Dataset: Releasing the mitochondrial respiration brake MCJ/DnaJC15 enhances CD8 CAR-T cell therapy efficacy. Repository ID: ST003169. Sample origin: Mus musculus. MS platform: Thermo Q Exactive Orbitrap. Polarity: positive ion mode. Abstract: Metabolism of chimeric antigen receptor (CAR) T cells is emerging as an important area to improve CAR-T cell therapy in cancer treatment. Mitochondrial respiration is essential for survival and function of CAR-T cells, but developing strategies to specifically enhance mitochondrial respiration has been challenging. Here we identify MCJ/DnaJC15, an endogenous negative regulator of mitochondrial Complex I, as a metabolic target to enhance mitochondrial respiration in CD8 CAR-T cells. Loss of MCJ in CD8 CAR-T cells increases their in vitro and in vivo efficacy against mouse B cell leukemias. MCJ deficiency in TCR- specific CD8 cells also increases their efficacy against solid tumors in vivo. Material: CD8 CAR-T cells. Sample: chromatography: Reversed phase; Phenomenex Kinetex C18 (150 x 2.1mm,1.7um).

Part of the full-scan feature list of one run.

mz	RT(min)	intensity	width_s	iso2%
183.099	1.78	9.5e4	1	-
224.186	1.78	9.4e4	1	-
370.487	1.78	9.1e4	1	-
184.604	1.78	8.7e4	2	-
209.126	1.78	5.7e4	1	-
157.086	1.78	3.9e4	3	-
452.204	1.78	3.7e4	2	-
199.095	1.78	3.7e4	2	-
262.111	1.78	7.7e5	2	-
388.254	1.78	6.0e5	2	-
457.181	1.78	3.2e5	2	35
334.223	1.78	3.0e5	2	-
135.102	1.78	2.9e5	2	-
225.110	1.78	1.8e5	3	-
209.138	1.78	1.4e5	2	-
371.228	1.78	1.4e5	2	-
393.209	1.78	1.3e5	1	-
368.147	1.78	1.3e5	2	-
358.207	1.78	1.2e5	1	-
223.118	1.78	1.1e5	1	-
246.170	1.78	9.1e4	2	-
398.194	1.78	9.1e4	2	-
386.158	1.78	9.0e4	1	-
195.123	1.78	6.9e4	2	-
377.146	1.78	5.2e4	1	-
363.163	1.78	5.1e4	1	-
868.369	1.78	4.1e4	1	-
143.107	1.78	4.1e4	3	-
138.055	1.79	2.5e5	2	-
245.100	1.79	2.1e5	2	-
423.498	1.79	2.1e5	2	-
245.186	1.79	1.3e5	2	-
415.254	1.79	9.8e4	1	-
402.233	1.79	8.3e4	1	-
304.212	1.79	7.8e4	2	-
240.144	1.79	7.1e4	1	-
380.147	1.79	6.1e4	1	-
432.280	1.79	4.2e5	2	-
353.116	1.79	4.2e5	2	-
370.163	1.79	2.2e5	2	-
544.537	1.79	2.2e5	2	-
174.112	1.79	1.8e5	2	-
544.788	1.79	1.2e5	1	-
437.236	1.79	8.1e4	1	-
714.810	1.79	6.3e4	2	-
857.370	1.79	6.2e4	2	-
227.175	1.79	4.4e4	2	-
426.189	1.79	4.2e4	1	-
196.094	1.79	3.6e5	2	-
476.307	1.79	3.0e5	2	-
520.333	1.79	2.6e5	1	-
289.066	1.79	1.8e5	2	-
381.101	1.79	1.7e5	2	-
279.170	1.79	1.6e5	2	-
357.088	1.79	1.2e5	1	-
182.115	1.79	1.2e5	1	-
797.559	1.79	8.7e4	2	-
83.777	1.79	8.0e4	2	-
459.280	1.79	7.4e4	1	-
416.095	1.79	7.3e4	1	-
481.262	1.79	6.0e4	1	-
185.593	1.79	5.8e4	2	-
288.069	1.80	1.2e6	2	-
276.126	1.80	1.1e6	2	-
318.227	1.80	2.6e5	2	-
911.240	1.80	2.6e5	2	-
156.102	1.80	2.2e5	2	-
257.100	1.80	1.8e5	2	-
714.643	1.80	1.6e5	1	-
412.210	1.80	1.6e5	2	-
575.130	1.80	1.4e5	2	-
564.359	1.80	1.2e5	2	-
740.822	1.80	1.2e5	2	-
847.651	1.80	1.2e5	3	-
160.133	1.80	1.0e5	2	-
912.778	1.80	9.7e4	3	-
608.386	1.80	9.1e4	2	-
284.170	1.80	8.8e4	2	-
438.189	1.80	8.6e4	2	-
160.043	1.80	8.2e4	2	-
648.345	1.80	8.2e4	2	-
289.162	1.80	8.2e4	2	-
348.238	1.80	7.7e4	2	-
797.129	1.80	7.4e4	2	-
289.126	1.80	7.1e4	1	-
353.084	1.80	6.9e4	2	-
815.512	1.80	6.7e4	2	-
108.518	1.80	5.8e4	8	-
239.089	1.80	5.5e4	1	-
139.075	1.80	4.9e4	11	-
114.092	1.80	6.6e5	2	-
911.548	1.80	2.6e5	2	-
846.509	1.80	2.6e5	2	-
790.009	1.80	2.2e5	2	-
911.625	1.80	2.1e5	2	-
112.519	1.80	1.9e5	13	-
110.522	1.80	1.8e5	4	-
789.871	1.80	1.8e5	2	-
846.294	1.80	1.8e5	3	-
911.317	1.80	1.8e5	2	-
